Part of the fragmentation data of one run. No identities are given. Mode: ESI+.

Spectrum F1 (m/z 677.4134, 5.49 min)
strong (>30%): 121.0994 131.0905 161.0608 184.0782 207.1014 227.1242 335.2167 337.2401 365.2221 515.3156 516.3268 659.4164 675.3697 675.4121

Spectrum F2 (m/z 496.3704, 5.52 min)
strong (>30%): 184.0744
medium (5-30%): 91.0530 121.1018 125.0000 145.0785 159.1251 185.0775 208.2521 242.1987 269.8387 335.2104 493.3252 494.2737 494.3168

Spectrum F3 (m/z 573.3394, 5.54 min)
strong (>30%): 313.2744 314.2747 573.3370
medium (5-30%): 91.0550 95.0829 98.9836 107.0859 125.0960 155.0098 205.1191 227.1284 317.1662 570.3546 571.3586

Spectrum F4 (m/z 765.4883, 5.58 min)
strong (>30%): 211.0926 213.0430 227.1287 335.1976 351.2118 353.2238 407.2346 421.2231 577.3299 579.3465 761.4456 762.4484 763.4180 763.4737

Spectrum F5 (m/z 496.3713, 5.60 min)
strong (>30%): 184.0732
medium (5-30%): 104.1080 125.0001 185.0765
weak (<5%): 98.9850 166.0644 258.1099 313.2717 478.3277

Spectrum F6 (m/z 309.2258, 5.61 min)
strong (>30%): 165.0914 193.1230
medium (5-30%): 95.0087 107.0480 108.0157 109.0290 109.8665 111.0774 123.0445 164.1203 166.0940 194.1220 211.1343 263.1995

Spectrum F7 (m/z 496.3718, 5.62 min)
strong (>30%): 184.0727
medium (5-30%): 98.9841 104.1058 124.9999 166.0612 185.0759 258.1089 313.2758 478.3200
weak (<5%): 123.0453 123.0749 131.0842 163.0136 309.1800

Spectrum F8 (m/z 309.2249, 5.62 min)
strong (>30%): 165.0906
medium (5-30%): 108.0172 109.0275 123.0415 151.1092 166.0945 179.1072 181.1180 193.1211 245.1894
weak (<5%): 105.0706 113.9178 207.1400 263.1988

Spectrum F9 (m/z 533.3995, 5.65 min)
strong (>30%): 531.2781 531.3617
medium (5-30%): 97.0646 109.0995 110.1085 117.0936 131.0789 173.0846 231.1281 267.1570 277.1827 343.1895 347.2229 348.2274

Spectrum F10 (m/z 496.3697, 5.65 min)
strong (>30%): 125.0001 184.0726
medium (5-30%): 93.0745 104.1080 147.1161 166.0634 179.0823 179.1169 185.0760 258.1143 313.2795 336.2157 493.3130 493.3556

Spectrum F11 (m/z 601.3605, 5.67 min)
strong (>30%): 101.0605 111.0451 129.0544 201.1114 255.1575 599.3552 601.3674
medium (5-30%): 159.1183 183.1025 202.1100 319.2199 331.1928 333.2083 335.2238

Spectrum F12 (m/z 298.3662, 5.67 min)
strong (>30%): 91.0539 104.0631 123.8747 129.0198 153.0828 158.1916 159.1983 169.1944 186.2214 201.9298 205.1954 212.8483 239.1782
medium (5-30%): 295.3106

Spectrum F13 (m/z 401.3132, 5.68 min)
strong (>30%): 106.9349 128.0323 128.1268 129.0650 136.9278 137.1001 161.0497 163.1079 174.1259 187.1465 227.0710 283.2622 284.2657 297.2856

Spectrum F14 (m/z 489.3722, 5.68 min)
strong (>30%): 129.0710 179.1115 181.0596 191.1118 213.1119 215.1844 219.1433 245.1412 249.1521 272.1236 327.1941 335.2281 336.2338 487.3004

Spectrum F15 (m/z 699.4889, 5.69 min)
strong (>30%): 123.0826 135.0844 145.0986 171.0977 371.2511 511.3403 681.4283 697.4310 697.5110
medium (5-30%): 135.0413 163.1159 245.1464 277.1806 493.3277

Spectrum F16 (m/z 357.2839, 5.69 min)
strong (>30%): 60.9316 105.0747 135.1189 136.9418 148.1192 149.0646 152.0659 161.0941 193.1322 263.1287 265.2490 321.1719 349.1582 355.1625

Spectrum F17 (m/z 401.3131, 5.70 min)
strong (>30%): 283.2613
medium (5-30%): 97.0666 141.9955 143.0690 154.9287 157.1028 173.1343 182.1610 205.0701 207.0598 207.1027 213.0689 284.2650 285.0941

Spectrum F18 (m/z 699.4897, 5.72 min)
strong (>30%): 193.1190 219.0992 227.1239 229.1418 245.1444 307.1919 357.1503 365.1325 366.1356 493.3279 511.3379 513.3487 681.4255 697.4366

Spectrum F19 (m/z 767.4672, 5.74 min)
strong (>30%): 125.0923 126.0990 189.1202 227.1268 293.2095 353.1911 365.1335 423.2406 523.3174 579.3091 580.3322 765.4562
medium (5-30%): 229.1479 423.2654

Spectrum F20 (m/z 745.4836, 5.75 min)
strong (>30%): 125.0951 153.0920 171.1017 227.1292 365.1360 401.2618 539.3265
medium (5-30%): 107.0850 109.1014 381.2176 397.2204 403.2479 404.2867 743.4285

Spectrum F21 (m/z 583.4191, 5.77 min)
strong (>30%): 581.3653
medium (5-30%): 161.0978 170.0788 171.1178 195.1015 227.1337 245.1348 305.2176 315.1983 319.2282 339.2458 395.2730 453.2390 519.3703

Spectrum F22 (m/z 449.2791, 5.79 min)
strong (>30%): 449.2844
medium (5-30%): 145.1023 155.0748 157.0974 159.0823 173.0767 195.1033 229.1521 253.1608 305.1681 307.1413 333.2021 335.2173 447.2698

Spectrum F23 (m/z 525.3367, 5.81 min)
strong (>30%): 523.3206
medium (5-30%): 95.0959 131.0848 139.1122 146.1121 147.1141 163.0723 177.1369 203.1070 227.0677 241.1650 275.1990 281.1768 307.1899

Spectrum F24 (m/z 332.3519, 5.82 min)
strong (>30%): 91.0542 240.2694
medium (5-30%): 47.9847 54.0134 92.0567 107.0933 121.1017 124.9483 143.0829 149.0962 175.9137 213.1183 241.2715 271.1852

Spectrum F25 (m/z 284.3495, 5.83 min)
strong (>30%): 93.0689 95.0854 106.9657 109.1029 121.0842 122.0731 129.0718 135.0264 136.9325 188.1462 196.9508 200.1507 215.1232 264.1426

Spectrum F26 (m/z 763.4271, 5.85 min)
strong (>30%): 421.2334
medium (5-30%): 146.9820 221.0539 321.1440 365.1350 422.2368
weak (<5%): 203.0462 322.1484 366.1394 423.2368

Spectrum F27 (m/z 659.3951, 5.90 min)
strong (>30%): 365.1349
medium (5-30%): 105.0321 159.1217 177.0901 187.1497 315.1881 317.2069 366.1378 435.3279 657.3968 659.3979
weak (<5%): 173.1363 243.0945 657.3416

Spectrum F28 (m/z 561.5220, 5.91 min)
strong (>30%): 95.0837 119.0860 135.0790 153.0892 181.0570 207.0923 229.1432 345.2027 393.2307 418.3302 421.2474 445.2576 505.7423 559.3588

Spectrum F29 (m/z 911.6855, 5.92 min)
strong (>30%): 93.0746 152.1151 163.1091 171.0995 179.1033 227.1269 249.1771 279.2354 353.2354 365.1318 366.1456 567.3411 572.3662 694.3613

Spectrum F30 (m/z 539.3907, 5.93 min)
strong (>30%): 125.0554 125.0928 131.0889 153.0839 171.0987 537.3359
medium (5-30%): 97.0294 211.0954 215.1379 251.0959 310.2685 381.1075 423.2720 521.3207

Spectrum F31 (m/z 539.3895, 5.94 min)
strong (>30%): 149.0962 537.3353
medium (5-30%): 131.0926 133.1016 145.0996 159.1183 161.1373 245.1443 267.1225 279.1933 295.1567 371.2274 423.2249 536.3335

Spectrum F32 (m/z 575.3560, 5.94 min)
strong (>30%): 105.0691 147.1165 153.0895 203.1213 211.0923 227.1304 291.1957 331.1903 365.1400 391.2202 573.3048 573.3388
medium (5-30%): 387.2164 560.3691

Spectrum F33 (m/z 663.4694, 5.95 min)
strong (>30%): 365.1352 366.1368
medium (5-30%): 171.1046 184.0751 227.1254 245.1344 313.2722 317.2032 367.1412 395.2702 483.3674 484.3621 661.4055 661.4199

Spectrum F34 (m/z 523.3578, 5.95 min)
strong (>30%): 108.0896 133.1012 151.1208 155.0822 171.1001 178.1229 186.8202 217.1527 225.1042 265.1876 291.1965 335.2174 520.3146 521.3354

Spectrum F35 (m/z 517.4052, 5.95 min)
strong (>30%): 125.0965 171.1021 227.1295 245.1362 311.2570 481.3504
medium (5-30%): 107.0850 123.1146 211.0939 249.1409 312.2670 313.2739 331.1942 515.3118

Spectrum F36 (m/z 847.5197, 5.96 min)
strong (>30%): 171.1078 347.0937 429.1732 497.3100 591.2255 592.2286 659.3563 685.4065
medium (5-30%): 207.0992 231.1402 498.3191 660.3569 661.3582 845.5653

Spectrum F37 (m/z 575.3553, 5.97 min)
strong (>30%): 107.0830 125.0940 131.0880 209.0818 227.1315 235.0950 261.1093 331.1839 365.1309 373.2487 391.2062 415.2389 435.1998 463.2680

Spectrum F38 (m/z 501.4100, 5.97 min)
strong (>30%): 93.0898 115.0731 125.0959 135.0773 147.0780 157.0954 167.0717 171.1143 214.1530 227.1263 245.1429 313.2809 329.2079 499.3214

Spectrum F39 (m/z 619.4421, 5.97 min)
strong (>30%): 97.0666 189.0884 307.1946 317.2097 321.2422 332.2058 333.1686 335.1225 465.2647 485.3801 616.3445 616.3875 617.3767 617.4010

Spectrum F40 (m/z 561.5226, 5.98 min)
strong (>30%): 105.0729 121.0640 125.0943 159.0748 185.1182 227.1276 245.1404 267.1568 347.2064 363.2148 365.1403 373.2463 489.2136 559.3345

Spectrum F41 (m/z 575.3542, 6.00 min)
strong (>30%): 177.0840 187.1111 209.0781 227.1318 245.1412 279.1458 292.2260 331.1861 333.2026 365.1360 391.2151 433.2527 473.2424 573.3707

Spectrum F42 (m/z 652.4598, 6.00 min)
strong (>30%): 184.0734
medium (5-30%): 124.9990 199.1027 365.1352 366.1357 465.2971 649.3528 649.4263 650.3596 650.4304 650.5472
weak (<5%): 105.0738 335.1809 466.2989

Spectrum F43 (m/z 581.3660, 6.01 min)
strong (>30%): 391.2056 393.2211 437.2185 579.3152
medium (5-30%): 109.0997 125.0966 171.1023 211.0958 227.1271 301.1381 302.1466 371.2398 394.2260 578.3635

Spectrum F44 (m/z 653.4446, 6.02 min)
strong (>30%): 184.0738 651.3965
medium (5-30%): 133.1015 185.0838 276.2153 301.1357 383.2007 434.2161 435.2403 465.2830 649.3748 650.3576 650.4220 651.9112

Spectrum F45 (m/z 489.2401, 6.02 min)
strong (>30%): 487.3233
medium (5-30%): 105.0718 107.0857 137.0605 149.8791 169.0998 225.1111 226.1168 395.2118 396.2006 417.2271 453.3672 486.3460 487.2279

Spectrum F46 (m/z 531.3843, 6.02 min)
strong (>30%): 142.9568 171.0992 201.1405 227.1263 251.1232 265.1292 275.1946 343.2496 411.3124 417.2343 447.2346 514.3516 526.0485 529.3519

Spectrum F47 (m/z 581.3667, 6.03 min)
strong (>30%): 301.1419
medium (5-30%): 302.1443
weak (<5%): 211.0960 303.1483 371.2389 393.2254 579.3147

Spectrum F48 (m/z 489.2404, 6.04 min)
strong (>30%): 165.0516 225.1111 333.2082 395.2067 486.3054 487.3138
medium (5-30%): 75.0728 105.0698 123.0551 226.1131 229.1613 265.0938 299.2745 486.3404

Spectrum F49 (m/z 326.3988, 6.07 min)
strong (>30%): 184.2087 186.2205
medium (5-30%): 115.0584 122.9823 145.0091 157.0898 161.0954 168.1755 177.0049 217.1611 243.0444 254.9614 279.2009 288.0062

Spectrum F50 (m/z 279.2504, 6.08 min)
strong (>30%): 121.0301 149.0238
medium (5-30%): 81.0508 150.0240 150.9940
weak (<5%): 45.0567 52.9201 71.0532 108.0195 130.0748 138.9976 144.9948 149.1014 152.0294

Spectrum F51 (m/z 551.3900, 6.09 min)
strong (>30%): 107.0853 111.0418 127.0372 287.1474 291.2007 446.2814 465.2430 548.3630 549.3401
medium (5-30%): 245.1378 293.2134 303.1402 339.2575 534.3592

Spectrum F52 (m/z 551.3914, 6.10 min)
strong (>30%): 127.0376 155.0676 171.1002 233.1151 339.2507 533.3436 549.3460 549.3615
medium (5-30%): 111.0421 121.0961 193.1197 255.1234 465.2432 548.3678

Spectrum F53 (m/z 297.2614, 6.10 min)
strong (>30%): 183.1380
medium (5-30%): 93.0862 105.0862 107.0852 110.1024 133.0972 156.9154 169.1577 184.1423 185.1418 232.1120 233.2465 251.2359 261.2180

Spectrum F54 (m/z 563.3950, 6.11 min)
strong (>30%): 267.1565 547.3511 561.3411
medium (5-30%): 51.0064 209.1166 211.0902 218.9789 267.1193 321.2402 322.2353 401.2432 447.2694 448.2704 560.3737

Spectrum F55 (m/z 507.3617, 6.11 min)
strong (>30%): 129.0719 149.0953 171.0620 200.0986 215.0856 243.1207 245.1447 259.1146 289.1683 351.2687 375.2607 421.2204 422.2274 505.3107

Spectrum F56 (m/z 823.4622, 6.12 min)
strong (>30%): 125.0948 369.1541 407.2493 423.1900 477.2369 569.2496 623.3044 624.3002 677.3447 751.3505 752.3490 770.3619 820.5225 821.4789

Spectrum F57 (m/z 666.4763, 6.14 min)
strong (>30%): 184.0727 663.4639
medium (5-30%): 125.0000 185.0746 663.3325 664.4665
weak (<5%): 98.9867 151.1126 166.0616 174.1405 209.1172 369.2150 663.3731 664.3340

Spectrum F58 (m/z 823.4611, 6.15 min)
strong (>30%): 105.0677 245.1364 299.1574 312.1523 369.1529 423.1949 476.3235 507.3000 623.3094 751.3575 751.5111 752.3607 819.4286 821.5023

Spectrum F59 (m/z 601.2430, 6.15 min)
strong (>30%): 233.0791 381.0949
medium (5-30%): 111.0872 234.0813 291.1802 319.2257 335.1265 341.3075 382.0972 383.0971 421.1261 479.1672 543.3662 599.3747

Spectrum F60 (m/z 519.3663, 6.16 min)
strong (>30%): 245.1374 517.3145 517.3713
medium (5-30%): 227.1342 265.1471 293.2112 295.1912 311.2555 312.2556 329.2587 475.3004 481.3531 505.3495 516.3086

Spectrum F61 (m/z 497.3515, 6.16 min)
strong (>30%): 125.0940 141.0942 161.1289 217.1439 219.2127 227.1264 237.1131 265.1532 405.3281 463.3346 479.3738 494.8053 495.3055 495.3520

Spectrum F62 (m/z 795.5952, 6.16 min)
strong (>30%): 147.1167 155.1095 184.0702 221.1244 251.1210 259.1730 329.1684 353.2242 443.2695 449.2388 471.2721 793.4355 793.4770 793.5235

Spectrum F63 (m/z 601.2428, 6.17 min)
strong (>30%): 233.0791 381.0934 479.1687
medium (5-30%): 105.0331 145.1030 234.0840 245.2287 291.1498 382.0974 383.0999 421.1256 480.1675 481.1747 599.3491

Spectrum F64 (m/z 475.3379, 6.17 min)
strong (>30%): 473.3434
medium (5-30%): 109.1030 153.0460 165.0895 173.1318 189.1214 199.1450 247.1069 319.2214 393.1819 417.3441 433.3199 472.3421 473.2957

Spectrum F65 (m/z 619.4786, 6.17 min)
strong (>30%): 319.2230 320.2232 617.3611 617.4124
medium (5-30%): 252.1306 273.1833 285.1145 321.2372 323.2548 365.1547 431.2650 501.3155 575.3367 616.3676

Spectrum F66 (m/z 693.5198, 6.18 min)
strong (>30%): 184.0748 227.1229 690.4423 691.4152 691.4593
medium (5-30%): 145.1033 167.1018 277.2081 279.1889 303.1502 379.2387 395.2522 577.3322 593.3647

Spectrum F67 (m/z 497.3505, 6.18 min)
strong (>30%): 111.0433 171.1047 479.3626 495.3186
medium (5-30%): 183.1341 217.1430 243.0940 289.1631 327.2553 337.2632 353.2595 405.3268 453.3113 481.3541

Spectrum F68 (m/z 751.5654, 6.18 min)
strong (>30%): 95.0844 184.0701 213.1139 227.1254 293.1729 437.2164 749.4464
medium (5-30%): 195.0967 301.1324 323.1674 407.2804 497.3881 735.4590 748.4355

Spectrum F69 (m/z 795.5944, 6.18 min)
strong (>30%): 149.0971 185.1291 227.1208 283.1770 285.1783 331.1918 503.3010 749.4534 791.4575 793.4847
medium (5-30%): 427.2234 495.2748 551.3697 561.3479

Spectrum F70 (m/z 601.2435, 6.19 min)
strong (>30%): 233.0784 381.0950 479.1674
medium (5-30%): 105.0337 122.0710 149.0660 234.0803 261.1117 319.2229 321.2424 382.0968 437.1200 480.1686 599.3419

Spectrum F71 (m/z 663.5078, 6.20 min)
strong (>30%): 125.0929 135.0797 184.0720 277.2154 317.1897 319.2226 349.2019 365.1346 365.1938 365.2340 367.2791 479.3066 660.4290 661.4205

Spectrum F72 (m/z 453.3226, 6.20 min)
strong (>30%): 102.0667 450.2901 451.2973
medium (5-30%): 117.0721 133.0856 153.0848 155.1062 165.1283 183.1392 197.0738 265.1003 289.2494 311.7064 313.2742

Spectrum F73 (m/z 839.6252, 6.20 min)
strong (>30%): 125.0939 135.1213 155.1046 169.0844 227.1306 233.1492 493.2570 543.3425 651.3801 835.5126 835.5577 836.4653 836.5048 837.5392

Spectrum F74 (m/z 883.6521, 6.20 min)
strong (>30%): 121.1012 125.0988 153.0854 155.1071 226.1281 275.2027 766.3862 879.5222 880.4775 881.5666
medium (5-30%): 159.1137 235.1325 455.2271 583.3705

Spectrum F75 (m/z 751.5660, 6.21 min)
strong (>30%): 107.0820 153.0863 153.1265 171.0995 207.0987 227.1320 291.1952 339.2455 415.2232 451.2705 465.3167 565.3771 748.4663 749.4648

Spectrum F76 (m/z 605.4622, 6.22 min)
strong (>30%): 417.2588 602.2048 603.2215 603.3806
medium (5-30%): 137.0955 149.0962 233.0811 291.1718 333.2020 337.1047 355.2825 382.0959 521.3432 591.3848

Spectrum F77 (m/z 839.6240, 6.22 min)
strong (>30%): 184.0725 191.1064 235.1726 517.2874 541.3008 835.5543 837.5127
medium (5-30%): 109.0635 303.1674 425.2278 467.3214 503.3017 519.3145 613.3170

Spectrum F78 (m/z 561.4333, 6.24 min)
strong (>30%): 111.0851 119.0860 131.0812 133.1045 135.1135 161.1274 171.1036 247.1318 261.1018 274.1841 331.1933 415.2134 559.3131 559.3596

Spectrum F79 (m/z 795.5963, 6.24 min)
strong (>30%): 125.0966 125.1195 151.1054 253.1007 264.1911 283.1467 293.1720 349.2298 353.1530 580.3625 677.3615 791.4093 792.4605 793.4823

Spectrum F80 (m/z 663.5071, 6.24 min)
strong (>30%): 107.0892 184.0741 365.1379 547.3635 660.3731 661.3986 661.4400
medium (5-30%): 179.1069 337.2850 345.1967 363.2050 367.2924 391.2401 533.3485

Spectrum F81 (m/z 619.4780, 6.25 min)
strong (>30%): 158.1057 227.1352 237.1493 247.1693 278.1785 280.1259 287.1831 319.2265 321.2397 349.1884 431.2549 616.4066 617.3566 617.4066

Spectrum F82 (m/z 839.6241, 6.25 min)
strong (>30%): 121.0689 127.1160 169.1205 184.0726 215.1495 317.1611 322.2492 415.1896 431.2695 463.3410 484.3106 836.5294 837.4794 837.5285

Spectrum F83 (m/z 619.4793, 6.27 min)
strong (>30%): 127.0757 164.1128 235.2063 262.1847 319.2246 321.2069 379.2271 393.2146 561.4211 617.3669 617.4116
medium (5-30%): 147.1167 209.1024 616.4043

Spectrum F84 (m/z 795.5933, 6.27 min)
strong (>30%): 109.0999 125.0936 191.1026 205.1172 227.1300 233.1543 471.2434 583.3608 607.3523 676.3905 773.4545 791.4612 792.4762 793.4654

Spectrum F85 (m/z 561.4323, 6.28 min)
strong (>30%): 131.0085 148.1218 173.1266 209.0799 221.0790 237.1009 249.1145 293.1756 321.2457 333.2130 375.2836 444.2416 547.3557 559.3518

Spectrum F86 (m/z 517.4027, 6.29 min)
strong (>30%): 98.9725 171.1151 180.1351 202.1647 207.2117 208.1229 245.1508 255.1868 275.1104 436.2473 515.3559
medium (5-30%): 109.1031 151.1136 153.0961

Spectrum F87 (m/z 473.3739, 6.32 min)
strong (>30%): 113.0344 133.1017 153.0877 161.1385 205.1271 227.1277 239.1702 266.2637 315.1497 327.2526 407.5007 438.3801 471.2899 471.3035

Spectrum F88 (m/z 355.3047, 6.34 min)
strong (>30%): 103.1038 137.0582 141.0870 147.1214 151.1232 155.0376 155.1292 210.9696 222.1207 261.1325 278.2755 282.1369 296.9428 353.2312

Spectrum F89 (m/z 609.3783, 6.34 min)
strong (>30%): 109.1029 133.1062 185.1658 189.0911 214.1355 277.2131 311.2542 373.2019 427.3557 470.2578 589.3647 606.3757 607.3895 607.4033

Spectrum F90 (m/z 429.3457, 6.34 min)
strong (>30%): 109.1008 121.1082 146.8320 168.0901 169.1023 183.1105 194.1533 199.1784 206.1079 285.2451 324.2690 329.3089 390.2924 427.1858

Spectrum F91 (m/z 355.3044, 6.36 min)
strong (>30%): 105.0677 125.0017 153.1001 158.9821 165.0592 178.0858 179.0398 211.1286 213.0574 241.0796 269.2934 293.1584 319.2718 353.2016

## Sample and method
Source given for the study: LapTop
Acquired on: maXis
Study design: 47 runs from 96-well plate positions, measured on a maXis instrument.
Data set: LapTop v2
